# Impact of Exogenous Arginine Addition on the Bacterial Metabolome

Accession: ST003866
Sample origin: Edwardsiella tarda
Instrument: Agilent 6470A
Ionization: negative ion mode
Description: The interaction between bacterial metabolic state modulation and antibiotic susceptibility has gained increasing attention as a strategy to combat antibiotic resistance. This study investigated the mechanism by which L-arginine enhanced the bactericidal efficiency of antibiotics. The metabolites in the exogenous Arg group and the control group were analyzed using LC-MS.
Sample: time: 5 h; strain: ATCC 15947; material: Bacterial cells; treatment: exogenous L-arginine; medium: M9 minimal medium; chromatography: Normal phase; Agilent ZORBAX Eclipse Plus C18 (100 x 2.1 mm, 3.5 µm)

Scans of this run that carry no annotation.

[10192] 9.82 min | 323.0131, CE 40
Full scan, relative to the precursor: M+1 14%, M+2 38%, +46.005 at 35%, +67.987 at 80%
strong (>30%): 217.860
medium (5-30%): 302.983 50.372 60.302 99.347 289.630 198.489 124.458 124.807 177.347 58.149 122.392

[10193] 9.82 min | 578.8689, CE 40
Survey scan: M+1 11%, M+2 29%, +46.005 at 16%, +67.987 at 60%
strong (>30%): 102.956 152.995 306.919 78.958 238.933
medium (5-30%): 267.233 231.064 112.985 77.061 117.052

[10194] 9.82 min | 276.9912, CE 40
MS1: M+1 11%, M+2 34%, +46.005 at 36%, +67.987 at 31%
strong (>30%): 218.152 192.989 276.991
medium (5-30%): 218.125 256.982 209.004 222.100 119.100 70.035 70.027 212.994 50.041

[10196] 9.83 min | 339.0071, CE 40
strong (>30%): 183.012 224.861 197.026 278.985 224.839 339.006

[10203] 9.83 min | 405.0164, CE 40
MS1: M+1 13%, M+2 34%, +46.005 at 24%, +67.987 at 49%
strong (>30%): 240.991 303.462 160.322 51.754 252.512 208.990 137.678 52.732 136.725

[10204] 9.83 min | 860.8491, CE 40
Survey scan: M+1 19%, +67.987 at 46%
strong (>30%): 112.985 220.028
medium (5-30%): 316.948 384.936 452.922 248.962 180.973 697.726 572.232 339.211 93.000 138.139 144.875

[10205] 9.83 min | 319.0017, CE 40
strong (>30%): 112.985 114.989 298.992 278.986 214.993
medium (5-30%): 79.059

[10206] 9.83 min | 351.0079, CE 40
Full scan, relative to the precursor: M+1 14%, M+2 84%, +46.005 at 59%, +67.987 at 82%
strong (>30%): 218.229
medium (5-30%): 290.985 178.992 330.984 91.108 66.060

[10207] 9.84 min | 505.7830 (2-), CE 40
strong (>30%): 267.233
medium (5-30%): 253.218 152.995 78.958

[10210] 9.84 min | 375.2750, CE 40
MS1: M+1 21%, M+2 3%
strong (>30%): 102.956
medium (5-30%): 112.985 238.932 354.988 139.829 69.985

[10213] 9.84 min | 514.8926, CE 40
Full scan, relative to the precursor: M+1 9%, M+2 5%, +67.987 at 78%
strong (>30%): 174.955 242.943 146.960
medium (5-30%): 310.930 61.016 226.980
weak (<5%): 62.920 149.129

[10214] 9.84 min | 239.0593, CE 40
strong (>30%): 223.028 102.955
medium (5-30%): 74.989 91.021

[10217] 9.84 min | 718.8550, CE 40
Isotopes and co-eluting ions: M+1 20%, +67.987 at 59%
strong (>30%): 174.955 220.034 378.920 146.960
medium (5-30%): 242.944 310.932 350.350 378.087 57.051

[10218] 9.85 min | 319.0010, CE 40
strong (>30%): 112.984 114.989 278.984 224.858 298.991 220.038
medium (5-30%): 194.987 224.835

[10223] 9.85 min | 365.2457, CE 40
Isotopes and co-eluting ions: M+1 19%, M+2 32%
strong (>30%): 160.975 216.772 110.878 68.071 167.826

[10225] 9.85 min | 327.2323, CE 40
strong (>30%): 218.151 327.234
medium (5-30%): 146.938 242.985 102.948 283.243 190.928 235.032 143.061 74.094 177.918

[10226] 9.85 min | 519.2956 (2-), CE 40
strong (>30%): 267.232 152.995 221.491
medium (5-30%): 134.046 78.958 771.362 519.300 94.376 452.278 342.985 95.177 229.912 302.405

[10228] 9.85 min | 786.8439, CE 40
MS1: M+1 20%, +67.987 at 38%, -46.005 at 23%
strong (>30%): 174.955 146.960 378.918 695.086
medium (5-30%): 673.114 190.146 125.846 190.122 56.972

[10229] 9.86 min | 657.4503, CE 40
strong (>30%): 112.984 248.960 316.948
medium (5-30%): 253.217 180.972 384.936
weak (<5%): 224.866 224.843

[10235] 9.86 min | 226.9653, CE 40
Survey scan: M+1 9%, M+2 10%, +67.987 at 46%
strong (>30%): 158.977 130.982
medium (5-30%): 114.988 102.987 86.993 162.998 70.998 142.991

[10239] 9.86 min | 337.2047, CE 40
strong (>30%): 337.204 96.959 218.936
medium (5-30%): 132.978 232.984 79.956 296.996 60.900 331.815

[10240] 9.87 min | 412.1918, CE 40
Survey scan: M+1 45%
strong (>30%): 99.924 412.190 155.951
medium (5-30%): 115.919 218.924 224.862 255.232 218.960 244.850 152.831 74.887 220.904

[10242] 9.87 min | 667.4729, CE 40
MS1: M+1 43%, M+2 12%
strong (>30%): 115.919 130.943
medium (5-30%): 100.932

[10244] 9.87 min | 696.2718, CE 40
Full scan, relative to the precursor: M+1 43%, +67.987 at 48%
strong (>30%): 295.264 492.308
medium (5-30%): 560.297 112.984 294.313

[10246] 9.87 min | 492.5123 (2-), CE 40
strong (>30%): 295.265
weak (<5%): 296.267

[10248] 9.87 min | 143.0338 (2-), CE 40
strong (>30%): 219.963
medium (5-30%): 257.670 113.925 92.995 218.108 75.007 81.266 127.951 241.209 94.460

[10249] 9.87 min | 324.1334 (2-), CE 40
strong (>30%): 217.676
medium (5-30%): 152.995 267.233 303.452 78.958 387.684 290.620 225.725 88.673 106.024 52.336 55.638 89.184

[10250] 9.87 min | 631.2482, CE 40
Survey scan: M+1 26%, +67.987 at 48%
strong (>30%): 218.863 267.232 112.984 495.275 290.950
medium (5-30%): 152.994 222.960 358.944 209.983 213.838 80.092

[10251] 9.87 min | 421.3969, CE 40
strong (>30%): 253.217 152.995 78.958
medium (5-30%): 167.010 110.984 254.221
weak (<5%): 96.968

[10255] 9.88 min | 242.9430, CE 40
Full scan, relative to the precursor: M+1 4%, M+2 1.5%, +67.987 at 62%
strong (>30%): 174.955 146.960
medium (5-30%): 118.965 217.915 217.942

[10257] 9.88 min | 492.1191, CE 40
strong (>30%): 295.264

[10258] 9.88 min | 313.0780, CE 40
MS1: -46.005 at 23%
strong (>30%): 91.021 218.807 74.989
medium (5-30%): 252.987 272.997 206.133 161.840

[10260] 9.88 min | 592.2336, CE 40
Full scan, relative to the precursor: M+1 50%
strong (>30%): 78.958 152.995 218.221 267.234 592.238 218.248
medium (5-30%): 179.892 196.895 538.209 295.265 279.236 488.322

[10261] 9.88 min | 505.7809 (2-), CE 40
strong (>30%): 267.233
medium (5-30%): 152.994 295.263 218.790 253.217 78.958

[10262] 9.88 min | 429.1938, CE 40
strong (>30%): 115.919
medium (5-30%): 218.772 224.857 388.981 224.834 204.030 204.991 78.959 157.855 73.994 53.067

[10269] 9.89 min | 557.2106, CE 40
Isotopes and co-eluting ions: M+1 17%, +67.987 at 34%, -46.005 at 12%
strong (>30%): 152.995 253.218 78.958 421.238 489.227
medium (5-30%): 148.956 284.932 178.154 237.239 112.985

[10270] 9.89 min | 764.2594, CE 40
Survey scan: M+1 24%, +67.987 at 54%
strong (>30%): 295.264 112.984 492.310 560.298
medium (5-30%): 599.883 84.064 183.809 163.058

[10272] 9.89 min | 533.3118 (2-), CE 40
strong (>30%): 267.232 268.236 152.995 295.265 465.285 303.443 694.323 78.958
medium (5-30%): 369.729 328.908 169.436 115.527 473.008 193.885

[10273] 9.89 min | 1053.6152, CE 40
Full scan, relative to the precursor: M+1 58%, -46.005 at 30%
strong (>30%): 152.995 78.958 1053.617
medium (5-30%): 267.233 295.264 560.300 588.335 96.968 224.851 224.874 406.094 936.087 790.498 170.116

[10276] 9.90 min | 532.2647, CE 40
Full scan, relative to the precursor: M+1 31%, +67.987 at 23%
strong (>30%): 267.233 464.279
medium (5-30%): 220.168 78.958 220.142 152.994 450.990 227.203
